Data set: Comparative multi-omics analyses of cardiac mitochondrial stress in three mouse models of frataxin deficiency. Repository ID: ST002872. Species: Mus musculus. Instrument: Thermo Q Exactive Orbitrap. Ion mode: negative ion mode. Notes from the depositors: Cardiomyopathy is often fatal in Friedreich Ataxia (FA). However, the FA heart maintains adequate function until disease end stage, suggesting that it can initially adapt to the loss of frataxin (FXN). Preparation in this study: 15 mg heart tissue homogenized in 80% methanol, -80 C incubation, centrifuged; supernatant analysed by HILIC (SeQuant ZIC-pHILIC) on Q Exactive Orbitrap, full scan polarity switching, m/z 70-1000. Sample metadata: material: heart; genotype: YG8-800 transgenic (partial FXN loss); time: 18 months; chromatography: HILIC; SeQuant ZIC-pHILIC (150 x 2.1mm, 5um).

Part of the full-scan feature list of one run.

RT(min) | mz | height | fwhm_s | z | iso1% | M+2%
13.81 | 135.035 | 1.1e5 | 24 | - | - | -
13.81 | 135.071 | 4.6e4 | 17 | - | - | -
13.81 | 119.039 | 3.5e4 | 69 | - | - | -
13.81 | 392.077 | 3.3e4 | 10 | - | - | -
13.81 | 339.070 | 3.0e4 | 17 | - | - | -
13.83 | 829.080 | 4.7e4 | 17 | - | - | -
13.83 | 288.084 | 2.8e4 | 14 | - | - | -
13.87 | 338.066 | 2.3e5 | 20 | - | - | -
13.87 | 282.029 | 2.0e5 | 9 | - | - | -
13.87 | 304.079 | 2.8e4 | 8 | - | - | -
13.89 | 709.121 | 3.3e5 | 14 | 1 | 27 | 12
13.89 | 306.066 | 3.2e5 | 11 | 2 | 29 | -
13.89 | 484.028 | 2.1e5 | 11 | 1 | 17 | -
13.89 | 731.104 | 1.5e5 | 15 | 1 | 26 | -
13.89 | 402.011 | 1.4e5 | 13 | - | - | -
13.89 | 189.124 | 1.0e5 | 13 | - | - | -
13.89 | 655.109 | 5.5e4 | 14 | - | - | -
13.89 | 219.051 | 4.9e4 | 15 | - | - | -
13.91 | 633.127 | 3.7e5 | 13 | 1 | 22 | 10
13.91 | 247.057 | 1.0e5 | 10 | - | - | -
13.91 | 271.105 | 3.3e4 | 280 | - | - | -
13.93 | 190.036 | 1.7e5 | 9 | - | - | -
13.93 | 229.046 | 3.5e4 | 8 | - | - | -
13.93 | 807.098 | 3.2e4 | 13 | - | - | -
13.95 | 152.002 | 3.5e5 | 13 | - | - | -
13.95 | 146.046 | 2.9e5 | 13 | - | - | -
13.95 | 753.086 | 4.7e4 | 17 | - | - | -
13.95 | 184.061 | 3.7e4 | 111 | - | - | -
13.97 | 797.138 | 5.4e4 | 8 | - | - | -
13.97 | 254.991 | 3.9e4 | 10 | - | - | -
14.00 | 124.040 | 3.9e5 | 265 | - | - | -
14.00 | 122.025 | 2.5e5 | 93 | - | - | -
14.00 | 184.976 | 3.1e4 | 9 | - | - | -
14.02 | 381.985 | 1.8e5 | 8 | - | - | -
14.02 | 351.975 | 4.0e4 | 6 | - | - | -
14.02 | 177.032 | 3.5e4 | 49 | - | - | -
14.02 | 319.007 | 2.8e4 | 9 | - | - | -
14.04 | 362.997 | 1.4e5 | 10 | - | - | -
14.04 | 400.993 | 5.0e4 | 10 | - | - | -
14.04 | 554.123 | 4.0e4 | 10 | - | - | -
14.06 | 282.963 | 3.7e5 | 14 | - | - | -
14.06 | 262.963 | 3.0e5 | 25 | - | - | -
14.06 | 340.968 | 2.2e5 | 9 | - | - | -
14.06 | 206.967 | 1.3e5 | 13 | - | - | -
14.06 | 377.013 | 1.2e5 | 14 | - | - | -
14.06 | 340.940 | 1.1e5 | 18 | - | - | -
14.06 | 395.023 | 9.5e4 | 13 | - | - | -
14.06 | 232.952 | 9.2e4 | 13 | - | - | -
14.06 | 342.929 | 4.9e4 | 17 | - | - | -
14.06 | 402.921 | 4.6e4 | 14 | - | - | -
14.06 | 394.924 | 4.0e4 | 7 | - | - | -
14.06 | 347.002 | 3.7e4 | 14 | - | - | -
14.06 | 287.963 | 3.1e4 | 21 | - | - | -
14.06 | 310.930 | 2.9e4 | 20 | - | - | -
14.06 | 304.992 | 2.9e4 | 10 | - | - | -
14.06 | 252.952 | 2.7e4 | 16 | - | - | -
14.08 | 118.999 | 3.3e5 | 14 | - | - | -
14.08 | 226.942 | 2.3e5 | 20 | - | - | -
14.08 | 284.911 | 1.5e5 | 13 | 1 | 14 | -
14.08 | 288.959 | 1.1e5 | 21 | - | - | -
14.08 | 304.944 | 1.0e5 | 13 | - | - | -
14.08 | 324.919 | 9.7e4 | 14 | - | - | -
14.08 | 127.004 | 6.9e4 | 22 | - | - | -
14.08 | 306.908 | 4.9e4 | 14 | - | - | -
14.08 | 325.519 | 3.8e4 | 13 | - | - | -
14.08 | 326.927 | 3.4e4 | 16 | - | - | -
14.08 | 365.012 | 3.1e4 | 10 | - | - | -
14.10 | 149.009 | 8.7e4 | 16 | - | - | -
14.10 | 298.932 | 5.3e4 | 30 | - | - | -
14.13 | 118.918 | 3.5e4 | 65 | - | - | -
14.13 | 89.027 | 2.7e4 | 21 | - | - | -
14.13 | 410.880 | 2.7e4 | 33 | - | - | -
14.15 | 236.023 | 1.3e5 | 10 | - | - | -
14.15 | 235.046 | 8.2e4 | 18 | - | - | -
14.15 | 125.024 | 7.9e4 | 323 | - | - | -
14.17 | 489.076 | 1.0e5 | 13 | 1 | 16 | -
14.17 | 240.018 | 8.3e4 | 11 | - | - | -
14.17 | 336.887 | 5.6e4 | 29 | - | - | -
14.19 | 136.964 | 9.9e4 | 56 | - | - | -
14.19 | 280.013 | 7.2e4 | 18 | - | - | -
14.19 | 275.088 | 5.3e4 | 9 | - | - | -
14.19 | 198.918 | 4.3e4 | 38 | - | - | -
14.19 | 316.034 | 3.2e4 | 20 | - | - | -
14.19 | 179.020 | 3.2e4 | 40 | - | - | -
14.21 | 303.083 | 4.0e5 | 12 | 1 | 12 | -
14.21 | 174.947 | 2.7e5 | 28 | - | - | -
14.21 | 131.083 | 2.4e5 | 14 | - | - | -
14.21 | 401.060 | 1.8e5 | 11 | - | - | -
14.21 | 312.008 | 1.0e5 | 21 | - | - | -
14.21 | 246.062 | 9.5e4 | 12 | - | - | -
14.21 | 366.937 | 5.6e4 | 20 | - | - | -
14.21 | 285.073 | 5.5e4 | 11 | - | - | -
14.21 | 138.980 | 4.2e4 | 39 | - | - | -
14.21 | 150.001 | 3.9e4 | 36 | - | - | -
14.21 | 334.880 | 2.8e4 | 24 | - | - | -
14.21 | 389.985 | 2.7e4 | 20 | - | - | -
14.24 | 313.004 | 4.2e5 | 21 | 1 | 7 | -
14.24 | 306.077 | 1.3e5 | 35 | - | - | -
14.24 | 390.981 | 1.2e5 | 20 | - | - | -
14.24 | 588.075 | 1.2e5 | 13 | 1 | 25 | -
14.24 | 252.924 | 7.6e4 | 21 | - | - | -
14.24 | 314.880 | 5.9e4 | 17 | - | - | -
14.24 | 294.029 | 3.3e4 | 10 | - | - | -
14.24 | 161.009 | 3.2e4 | 39 | - | - | -
14.24 | 763.045 | 3.1e4 | 13 | - | - | -
14.24 | 236.903 | 2.9e4 | 18 | - | - | -
14.24 | 180.981 | 2.9e4 | 16 | - | - | -
14.26 | 332.532 | 2.2e5 | 14 | 2 | 23 | -
14.26 | 196.895 | 2.2e5 | 31 | - | - | -
14.26 | 254.913 | 2.2e5 | 22 | - | - | -
14.26 | 116.983 | 7.5e4 | 47 | - | - | -
14.26 | 785.027 | 3.9e4 | 14 | - | - | -
14.26 | 236.988 | 3.0e4 | 16 | - | - | -
14.26 | 197.895 | 2.7e4 | 25 | - | - | -
14.28 | 709.032 | 3.4e4 | 14 | - | - | -
14.28 | 234.914 | 3.3e4 | 20 | - | - | -
14.28 | 330.060 | 3.1e4 | 10 | - | - | -
14.28 | 192.911 | 2.9e4 | 42 | - | - | -
14.30 | 687.050 | 1.6e5 | 14 | 1 | 22 | -
14.30 | 154.018 | 1.6e5 | 10 | - | - | -
14.30 | 272.883 | 9.1e4 | 28 | - | - | -
14.30 | 353.004 | 8.2e4 | 13 | - | - | -
14.30 | 274.872 | 8.1e4 | 28 | - | - | -
14.30 | 195.906 | 7.9e4 | 47 | - | - | -
14.30 | 177.033 | 3.2e4 | 50 | - | - | -
14.30 | 408.891 | 2.8e4 | 33 | - | - | -
14.30 | 807.010 | 2.7e4 | 13 | - | - | -
14.32 | 239.962 | 9.8e4 | 12 | - | - | -
14.32 | 219.976 | 5.2e4 | 10 | - | - | -
14.34 | 159.114 | 2.9e5 | 16 | 1 | 9 | -
14.34 | 261.073 | 1.2e5 | 10 | - | - | -
14.34 | 318.511 | 3.7e4 | 14 | - | - | -
14.34 | 204.015 | 3.6e4 | 17 | - | - | -
14.37 | 387.045 | 2.5e5 | 10 | 1 | 12 | -
14.37 | 447.011 | 5.8e4 | 10 | - | - | -
14.37 | 177.032 | 3.8e4 | 33 | - | - | -
14.37 | 508.054 | 3.1e4 | 5 | - | - | -
14.37 | 445.050 | 3.1e4 | 7 | - | - | -
14.37 | 119.031 | 3.0e4 | 25 | - | - | -
14.39 | 475.061 | 1.1e5 | 13 | - | - | -
14.39 | 168.981 | 1.1e5 | 12 | - | - | -
14.39 | 325.071 | 1.0e5 | 12 | - | - | -
14.39 | 395.088 | 8.3e4 | 16 | - | - | -
14.39 | 228.921 | 8.2e4 | 12 | - | - | -
14.39 | 127.004 | 7.0e4 | 14 | - | - | -
14.39 | 262.953 | 5.8e4 | 10 | - | - | -
14.39 | 388.993 | 4.0e4 | 10 | - | - | -
14.39 | 311.049 | 3.8e4 | 8 | - | - | -
14.41 | 103.004 | 5.2e4 | 95 | - | - | -
14.43 | 132.995 | 6.6e4 | 13 | - | - | -
14.43 | 287.953 | 5.7e4 | 9 | - | - | -
14.43 | 270.939 | 5.4e4 | 9 | - | - | -
14.43 | 208.947 | 4.6e4 | 12 | - | - | -
14.43 | 366.927 | 4.2e4 | 10 | - | - | -
14.45 | 288.950 | 2.4e5 | 12 | - | - | -
14.45 | 210.972 | 2.3e5 | 12 | - | - | -
14.45 | 247.057 | 2.0e5 | 12 | - | - | -
14.45 | 186.965 | 1.8e5 | 12 | - | - | -
14.45 | 209.976 | 6.0e4 | 10 | - | - | -
14.45 | 200.965 | 5.7e4 | 8 | - | - | -
14.45 | 229.046 | 4.6e4 | 12 | - | - | -
14.45 | 546.075 | 4.4e4 | 13 | 2 | 57 | -
14.48 | 322.930 | 1.1e5 | 12 | - | - | -
14.48 | 256.970 | 9.0e4 | 9 | - | - | -
14.48 | 374.997 | 3.8e4 | 17 | - | - | -
14.48 | 203.056 | 3.3e4 | 24 | - | - | -
14.48 | 156.936 | 2.8e4 | 12 | - | - | -
14.48 | 289.949 | 2.7e4 | 9 | - | - | -
14.50 | 359.002 | 1.2e5 | 14 | - | - | -
14.50 | 352.968 | 8.3e4 | 12 | - | - | -
14.50 | 485.987 | 5.5e4 | 7 | - | - | -
14.50 | 345.024 | 3.2e4 | 8 | - | - | -
14.50 | 246.941 | 3.1e4 | 5 | - | - | -
14.52 | 266.900 | 2.4e5 | 12 | - | - | -
14.52 | 377.013 | 7.9e4 | 12 | - | - | -
14.52 | 394.924 | 7.7e4 | 9 | - | - | -
14.52 | 148.964 | 6.1e4 | 12 | - | - | -
14.52 | 208.937 | 3.6e4 | 9 | - | - | -
14.54 | 183.011 | 6.9e4 | 12 | - | - | -
14.54 | 372.982 | 5.7e4 | 14 | - | - | -
14.54 | 744.083 | 3.9e4 | 12 | - | - | -
14.54 | 267.900 | 2.9e4 | 9 | - | - | -
14.56 | 371.538 | 8.5e4 | 17 | 2 | 28 | -
14.56 | 342.920 | 4.9e4 | 10 | - | - | -
14.56 | 183.507 | 3.8e4 | 10 | - | - | -
14.56 | 733.060 | 3.7e4 | 8 | - | - | -
14.56 | 150.001 | 3.3e4 | 12 | - | - | -
14.56 | 246.932 | 2.8e4 | 8 | - | - | -
14.58 | 282.953 | 4.0e5 | 13 | - | - | -
14.58 | 388.009 | 1.8e5 | 16 | - | - | -
14.58 | 463.993 | 1.6e5 | 9 | - | - | -
14.58 | 324.909 | 1.1e5 | 9 | - | - | -
14.58 | 485.974 | 7.5e4 | 7 | - | - | -
14.58 | 200.945 | 4.8e4 | 14 | - | - | -
14.58 | 118.942 | 3.5e4 | 16 | - | - | -
14.61 | 98.956 | 2.7e5 | 12 | - | - | -
14.61 | 216.909 | 2.6e5 | 10 | - | - | -
14.61 | 196.885 | 1.2e5 | 10 | - | - | -
14.61 | 196.932 | 1.2e5 | 9 | - | - | -
14.61 | 195.927 | 1.1e5 | 8 | - | - | -
14.61 | 252.942 | 1.0e5 | 13 | - | - | -
14.61 | 302.966 | 1.0e5 | 12 | - | - | -
14.61 | 304.982 | 8.0e4 | 13 | - | - | -
14.61 | 122.976 | 7.2e4 | 16 | - | - | -
14.61 | 187.025 | 5.8e4 | 12 | - | - | -
14.61 | 176.917 | 5.7e4 | 8 | - | - | -
14.61 | 324.964 | 5.1e4 | 10 | - | - | -
14.61 | 306.998 | 5.1e4 | 10 | - | - | -
14.61 | 178.963 | 4.5e4 | 13 | - | - | -
14.61 | 238.901 | 3.9e4 | 13 | - | - | -
14.61 | 539.984 | 3.7e4 | 7 | - | - | -
14.61 | 254.894 | 3.4e4 | 7 | - | - | -
14.61 | 308.048 | 3.2e4 | 12 | - | - | -
14.61 | 226.996 | 3.1e4 | 26 | - | - | -
14.61 | 404.043 | 2.8e4 | 13 | - | - | -
14.63 | 205.000 | 3.5e5 | 51 | - | - | -
14.63 | 288.987 | 1.2e5 | 12 | - | - | -
14.63 | 218.944 | 4.6e4 | 10 | - | - | -
14.63 | 97.959 | 4.5e4 | 12 | - | - | -
14.63 | 157.014 | 3.0e4 | 172 | - | - | -
14.65 | 216.919 | 1.4e5 | 14 | - | - | -
14.65 | 272.914 | 1.3e5 | 13 | - | - | -
14.65 | 254.904 | 1.2e5 | 14 | - | - | -
14.65 | 127.004 | 7.2e4 | 9 | - | - | -
14.65 | 275.017 | 6.4e4 | 18 | - | - | -
14.65 | 232.010 | 5.8e4 | 21 | - | - | -
14.65 | 168.981 | 5.6e4 | 13 | - | - | -
14.65 | 150.001 | 3.9e4 | 13 | - | - | -
14.65 | 314.896 | 3.7e4 | 16 | - | - | -
14.65 | 176.933 | 3.3e4 | 7 | - | - | -
14.65 | 253.914 | 2.8e4 | 10 | - | - | -
14.67 | 336.016 | 3.8e5 | 16 | 1 | 8 | -
14.67 | 252.915 | 2.2e5 | 13 | - | - | -
14.67 | 604.070 | 1.2e5 | 13 | 1 | 18 | -
14.67 | 298.024 | 8.1e4 | 12 | - | - | -
14.67 | 175.937 | 5.4e4 | 14 | - | - | -
14.67 | 271.925 | 3.9e4 | 13 | - | - | -
14.69 | 348.903 | 1.2e5 | 9 | - | - | -
14.69 | 344.029 | 4.4e4 | 8 | - | - | -
14.69 | 272.922 | 4.2e4 | 14 | - | - | -
14.69 | 330.892 | 3.5e4 | 12 | - | - | -
14.69 | 167.504 | 3.2e4 | 13 | - | - | -
14.72 | 354.061 | 6.7e4 | 22 | - | - | -
14.72 | 357.998 | 4.2e4 | 14 | - | - | -
14.72 | 561.976 | 3.3e4 | 24 | - | - | -
14.74 | 116.929 | 1.6e5 | 59 | - | - | -
14.74 | 200.986 | 7.0e4 | 13 | - | - | -
14.74 | 390.525 | 6.7e4 | 16 | - | - | -
14.74 | 246.062 | 5.3e4 | 9 | - | - | -
14.74 | 230.997 | 3.5e4 | 12 | - | - | -
14.74 | 262.963 | 3.0e4 | 12 | - | - | -
14.74 | 182.013 | 2.9e4 | 18 | - | - | -
14.74 | 116.043 | 2.7e4 | 102 | - | - | -
14.76 | 174.947 | 3.2e5 | 13 | - | - | -
14.76 | 254.913 | 1.2e5 | 13 | - | - | -
14.76 | 176.936 | 1.2e5 | 16 | - | - | -
14.76 | 388.065 | 7.5e4 | 12 | - | - | -
14.76 | 234.914 | 4.5e4 | 9 | - | - | -
14.76 | 330.902 | 3.3e4 | 7 | - | - | -
14.76 | 314.880 | 3.1e4 | 9 | - | - | -
14.78 | 252.924 | 9.4e4 | 11 | - | - | -
14.78 | 254.991 | 2.7e4 | 9 | - | - | -
14.80 | 298.932 | 5.9e4 | 16 | - | - | -
14.80 | 336.887 | 4.3e4 | 14 | - | - | -
14.80 | 408.891 | 3.0e4 | 17 | - | - | -
14.83 | 230.151 | 1.1e5 | 16 | - | - | -
14.83 | 260.976 | 9.9e4 | 18 | - | - | -
14.83 | 325.071 | 7.6e4 | 10 | - | - | -
14.83 | 314.905 | 5.9e4 | 20 | - | - | -
14.83 | 342.143 | 4.7e4 | 14 | - | - | -
14.83 | 282.957 | 3.9e4 | 12 | - | - | -
14.85 | 304.188 | 2.9e5 | 17 | 1 | 15 | -
14.87 | 159.030 | 5.5e4 | 321 | - | - | -
14.87 | 119.039 | 3.5e4 | 68 | - | - | -
14.87 | 410.880 | 2.8e4 | 18 | - | - | -
14.89 | 254.982 | 1.3e5 | 16 | - | - | -
14.89 | 191.088 | 9.6e4 | 9 | - | - | -
14.89 | 166.054 | 6.4e4 | 288 | - | - | -
14.89 | 166.018 | 6.1e4 | 13 | - | - | -
14.89 | 239.140 | 4.5e4 | 279 | - | - | -
14.91 | 199.001 | 4.0e4 | 13 | - | - | -
14.93 | 150.001 | 3.8e4 | 32 | - | - | -
14.93 | 117.075 | 2.9e4 | 291 | - | - | -
14.96 | 191.004 | 8.0e4 | 17 | - | - | -
14.96 | 154.015 | 7.7e4 | 369 | - | - | -
14.96 | 190.015 | 6.1e4 | 288 | - | - | -
14.96 | 373.971 | 6.1e4 | 22 | - | - | -
14.96 | 206.003 | 2.9e4 | 47 | - | - | -
14.98 | 122.025 | 2.7e5 | 6 | - | - | -
14.98 | 191.090 | 1.8e5 | 9 | - | - | -
14.98 | 190.952 | 1.7e5 | 8 | - | - | -
14.98 | 124.004 | 1.2e5 | 270 | - | - | -
14.98 | 371.974 | 1.0e5 | 22 | - | - | -
14.98 | 184.955 | 9.2e4 | 13 | - | - | -
14.98 | 273.022 | 8.3e4 | 18 | - | - | -
14.98 | 147.020 | 7.6e4 | 299 | - | - | -
14.98 | 310.965 | 7.1e4 | 17 | - | - | -
14.98 | 408.955 | 6.2e4 | 21 | - | - | -
14.98 | 450.948 | 5.3e4 | 18 | - | - | -
14.98 | 177.048 | 4.4e4 | 270 | - | - | -
14.98 | 138.031 | 3.5e4 | 72 | - | - | -
15.00 | 524.989 | 6.6e4 | 12 | - | - | -
15.00 | 425.003 | 5.1e4 | 9 | - | - | -
15.00 | 410.931 | 3.3e4 | 9 | - | - | -
15.00 | 213.026 | 3.1e4 | 208 | - | - | -
15.00 | 92.034 | 3.0e4 | 279 | - | - | -
15.02 | 372.970 | 4.0e5 | 22 | - | - | -
15.02 | 405.028 | 3.9e5 | 10 | 1 | 17 | -
15.02 | 88.040 | 2.9e5 | 14 | - | - | -
15.02 | 273.010 | 2.0e5 | 14 | 1 | 16 | 20
15.02 | 217.016 | 1.4e5 | 14 | - | - | -
15.02 | 290.945 | 8.5e4 | 14 | - | - | -
15.02 | 179.044 | 8.4e4 | 319 | - | - | -
15.02 | 391.032 | 8.2e4 | 9 | - | - | -
15.02 | 552.998 | 7.5e4 | 13 | - | - | -
15.02 | 406.992 | 7.0e4 | 9 | - | - | -
15.02 | 168.999 | 6.2e4 | 10 | - | - | -
15.02 | 295.994 | 6.0e4 | 22 | - | - | -
15.02 | 296.982 | 5.3e4 | 10 | - | - | -
15.02 | 216.020 | 3.4e4 | 13 | - | - | -
15.02 | 141.056 | 3.3e4 | 286 | - | - | -
15.02 | 374.959 | 3.1e4 | 14 | - | - | -
15.02 | 482.961 | 2.7e4 | 27 | - | - | -
15.04 | 293.997 | 2.4e5 | 21 | - | - | -
15.04 | 407.005 | 6.3e4 | 9 | - | - | -
15.04 | 446.962 | 3.8e4 | 10 | - | - | -
15.06 | 213.002 | 2.3e5 | 18 | 1 | 9 | -
15.06 | 312.955 | 6.9e4 | 18 | - | - | -
15.06 | 232.988 | 5.8e4 | 16 | - | - | -
15.06 | 427.010 | 5.0e4 | 12 | - | - | -
15.06 | 99.045 | 3.3e4 | 183 | - | - | -
15.06 | 503.006 | 3.1e4 | 8 | - | - | -
15.06 | 428.986 | 2.7e4 | 13 | - | - | -
15.08 | 85.029 | 3.1e5 | 13 | - | - | -
15.08 | 310.978 | 2.4e5 | 20 | - | - | -
15.08 | 190.991 | 5.0e4 | 10 | - | - | -
15.08 | 191.045 | 3.8e4 | 16 | - | - | -
15.08 | 190.995 | 3.5e4 | 17 | - | - | -
15.11 | 130.087 | 2.6e5 | 183 | - | - | -
15.13 | 115.040 | 3.1e5 | 9 | - | - | -
15.13 | 332.960 | 8.9e4 | 26 | - | - | -
15.13 | 485.198 | 4.8e4 | 17 | - | - | -
15.13 | 187.025 | 2.8e4 | 17 | - | - | -
15.15 | 430.937 | 3.8e4 | 23 | - | - | -
15.17 | 360.971 | 9.6e4 | 39 | - | - | -
15.24 | 323.146 | 1.1e5 | 17 | - | - | -
15.24 | 304.061 | 1.0e5 | 12 | - | - | -
15.24 | 169.051 | 3.3e4 | 168 | - | - | -
15.24 | 192.031 | 2.9e4 | 6 | - | - | -
15.26 | 177.047 | 3.7e4 | 276 | - | - | -
15.28 | 205.035 | 1.9e5 | 14 | - | - | -
15.28 | 175.025 | 7.1e4 | 12 | - | - | -
15.28 | 108.045 | 5.5e4 | 285 | - | - | -
15.28 | 458.948 | 4.9e4 | 40 | - | - | -
15.28 | 336.887 | 4.5e4 | 31 | - | - | -
15.28 | 119.039 | 3.4e4 | 121 | - | - | -
15.30 | 385.016 | 5.7e4 | 19 | - | - | -
15.30 | 198.918 | 4.3e4 | 36 | - | - | -
15.30 | 145.092 | 4.1e4 | 6 | - | - | -
15.30 | 203.057 | 4.0e4 | 19 | - | - | -
15.30 | 309.105 | 3.4e4 | 18 | - | - | -
15.32 | 227.101 | 2.0e5 | 17 | 1 | 8 | -
15.32 | 216.928 | 1.8e5 | 38 | - | - | -
15.32 | 314.906 | 5.8e4 | 28 | - | - | -
15.32 | 313.186 | 5.2e4 | 15 | - | - | -
15.32 | 169.098 | 4.3e4 | 314 | - | - | -
15.34 | 116.072 | 4.1e5 | 185 | - | - | -
15.34 | 265.057 | 2.6e5 | 18 | 1 | 7 | -
15.34 | 241.086 | 3.9e4 | 19 | - | - | -
15.34 | 433.144 | 3.3e4 | 10 | - | - | -
15.36 | 154.051 | 5.5e4 | 321 | - | - | -
15.36 | 347.060 | 5.0e4 | 25 | - | - | -
15.36 | 185.090 | 2.8e4 | 15 | - | - | -
15.39 | 88.040 | 2.7e5 | 170 | - | - | -
15.39 | 444.069 | 6.1e4 | 11 | - | - | -
15.39 | 243.075 | 5.6e4 | 17 | - | - | -
15.39 | 145.104 | 4.8e4 | 17 | - | - | -
15.39 | 134.025 | 3.6e4 | 281 | - | - | -
15.39 | 163.025 | 3.1e4 | 85 | - | - | -
15.39 | 145.093 | 2.8e4 | 8 | - | - | -
15.41 | 122.025 | 2.7e5 | 119 | - | - | -
15.41 | 209.030 | 6.2e4 | 75 | - | - | -
15.41 | 146.095 | 5.0e4 | 18 | - | - | -
15.41 | 604.007 | 2.7e4 | 13 | - | - | -
15.43 | 484.048 | 1.9e5 | 13 | 1 | 18 | -
15.43 | 560.044 | 5.6e4 | 13 | - | - | -
15.45 | 582.026 | 5.7e4 | 14 | - | - | -
15.47 | 169.087 | 3.2e4 | 285 | - | - | -
15.49 | 318.511 | 3.1e4 | 6 | - | - | -
15.51 | 98.967 | 4.2e4 | 211 | - | - | -
15.51 | 161.036 | 4.0e4 | 283 | - | - | -
15.51 | 254.913 | 3.5e4 | 84 | - | - | -
15.51 | 150.001 | 3.5e4 | 20 | - | - | -
15.54 | 464.098 | 1.1e5 | 12 | 1 | 18 | -
15.54 | 182.046 | 3.2e4 | 268 | - | - | -
15.56 | 154.966 | 1.1e5 | 17 | - | - | -
15.58 | 216.981 | 4.9e4 | 14 | - | - | -
15.60 | 386.033 | 2.8e4 | 11 | - | - | -
15.65 | 190.951 | 4.7e4 | 22 | - | - | -
15.67 | 116.983 | 3.4e5 | 30 | 1 | 4 | -
